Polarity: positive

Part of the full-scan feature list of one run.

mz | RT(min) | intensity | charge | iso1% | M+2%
456.455 | 16.08 | 4.1e1 | - | - | -
405.336 | 16.08 | 3.2e1 | - | - | -
503.425 | 16.09 | 8.2e1 | - | - | -
436.377 | 16.09 | 7.6e1 | - | - | -
662.651 | 16.09 | 7.5e1 | - | - | -
635.629 | 16.09 | 5.7e1 | - | - | -
688.672 | 16.09 | 5.0e1 | - | - | -
583.602 | 16.09 | 4.6e1 | - | - | -
536.174 | 16.09 | 3.4e1 | - | - | -
426.396 | 16.10 | 1.1e2 | - | - | -
530.457 | 16.10 | 8.5e1 | - | - | -
533.487 | 16.10 | 8.0e1 | - | - | -
489.404 | 16.10 | 7.6e1 | - | - | -
543.438 | 16.10 | 7.0e1 | - | - | -
660.507 | 16.10 | 5.7e1 | - | - | -
690.678 | 16.10 | 5.5e1 | - | - | -
556.581 | 16.10 | 4.6e1 | - | - | -
651.657 | 16.10 | 4.6e1 | - | - | -
284.909 | 16.10 | 3.6e1 | - | - | -
706.718 | 16.10 | 3.6e1 | - | - | -
639.659 | 16.10 | 3.6e1 | - | - | -
677.674 | 16.10 | 3.2e1 | - | - | -
378.314 | 16.10 | 3.0e1 | - | - | -
479.428 | 16.11 | 9.4e1 | - | - | -
425.366 | 16.11 | 7.9e1 | - | - | -
411.362 | 16.11 | 7.9e1 | - | - | -
557.449 | 16.11 | 7.7e1 | - | - | -
511.503 | 16.11 | 6.9e1 | - | - | -
433.351 | 16.11 | 6.1e1 | - | - | -
542.564 | 16.11 | 5.5e1 | - | - | -
554.440 | 16.11 | 5.4e1 | - | - | -
412.385 | 16.11 | 4.2e1 | - | - | -
637.637 | 16.11 | 4.1e1 | - | - | -
643.602 | 16.11 | 3.1e1 | - | - | -
423.356 | 16.12 | 9.9e1 | - | - | -
464.414 | 16.12 | 7.4e1 | - | - | -
476.407 | 16.12 | 6.7e1 | - | - | -
480.444 | 16.13 | 1.1e2 | - | - | -
605.582 | 16.13 | 8.8e1 | - | - | -
577.536 | 16.13 | 8.0e1 | - | - | -
575.537 | 16.13 | 7.7e1 | - | - | -
394.341 | 16.13 | 6.1e1 | - | - | -
287.894 | 16.13 | 3.7e1 | - | - | -
644.605 | 16.13 | 8.4e1 | - | - | -
477.414 | 16.13 | 8.2e1 | - | - | -
535.496 | 16.13 | 7.6e1 | - | - | -
437.380 | 16.13 | 7.6e1 | - | - | -
568.475 | 16.13 | 7.3e1 | - | - | -
149.025 | 16.13 | 6.6e1 | - | - | -
633.615 | 16.13 | 5.8e1 | - | - | -
486.391 | 16.13 | 5.6e1 | - | - | -
241.887 | 16.13 | 5.4e1 | - | - | -
446.354 | 16.13 | 4.7e1 | - | - | -
398.371 | 16.13 | 4.0e1 | - | - | -
497.400 | 16.13 | 3.8e1 | - | - | -
273.166 | 16.14 | 6.2e1 | - | - | -
703.541 | 16.14 | 5.9e1 | - | - | -
102.086 | 16.14 | 5.7e1 | - | - | -
630.475 | 16.14 | 5.7e1 | - | - | -
457.348 | 16.14 | 4.9e1 | - | - | -
313.236 | 16.14 | 4.8e1 | - | - | -
528.543 | 16.14 | 4.3e1 | - | - | -
702.548 | 16.15 | 9.4e1 | - | - | -
491.421 | 16.15 | 8.8e1 | - | - | -
408.365 | 16.15 | 8.5e1 | - | - | -
577.548 | 16.15 | 8.5e1 | - | - | -
495.459 | 16.15 | 7.8e1 | - | - | -
559.485 | 16.15 | 7.6e1 | - | - | -
490.420 | 16.15 | 7.4e1 | - | - | -
621.619 | 16.15 | 6.8e1 | - | - | -
377.300 | 16.15 | 6.7e1 | - | - | -
489.343 | 16.15 | 6.4e1 | - | - | -
652.677 | 16.15 | 5.6e1 | 1 | 47 | -
460.379 | 16.15 | 5.1e1 | - | - | -
352.309 | 16.15 | 3.9e1 | - | - | -
682.624 | 16.15 | 3.8e1 | - | - | -
341.279 | 16.15 | 3.2e1 | - | - | -
584.493 | 16.16 | 1.0e2 | - | - | -
505.445 | 16.16 | 7.8e1 | - | - | -
521.479 | 16.16 | 7.7e1 | - | - | -
541.552 | 16.16 | 6.4e1 | - | - | -
429.316 | 16.16 | 5.7e1 | - | - | -
527.538 | 16.16 | 4.7e1 | - | - | -
593.583 | 16.17 | 9.8e1 | - | - | -
648.642 | 16.17 | 9.0e1 | - | - | -
551.537 | 16.17 | 8.4e1 | - | - | -
526.538 | 16.17 | 8.1e1 | - | - | -
503.434 | 16.17 | 6.7e1 | - | - | -
597.618 | 16.17 | 3.9e1 | - | - | -
381.327 | 16.17 | 3.8e1 | - | - | -
549.520 | 16.18 | 8.7e1 | - | - | -
598.521 | 16.18 | 8.2e1 | - | - | -
630.594 | 16.18 | 8.1e1 | - | - | -
612.530 | 16.18 | 8.0e1 | - | - | -
499.398 | 16.18 | 8.0e1 | - | - | -
489.416 | 16.18 | 7.9e1 | - | - | -
527.427 | 16.18 | 7.7e1 | - | - | -
523.500 | 16.18 | 7.1e1 | - | - | -
516.439 | 16.18 | 6.4e1 | - | - | -
433.346 | 16.18 | 6.4e1 | - | - | -
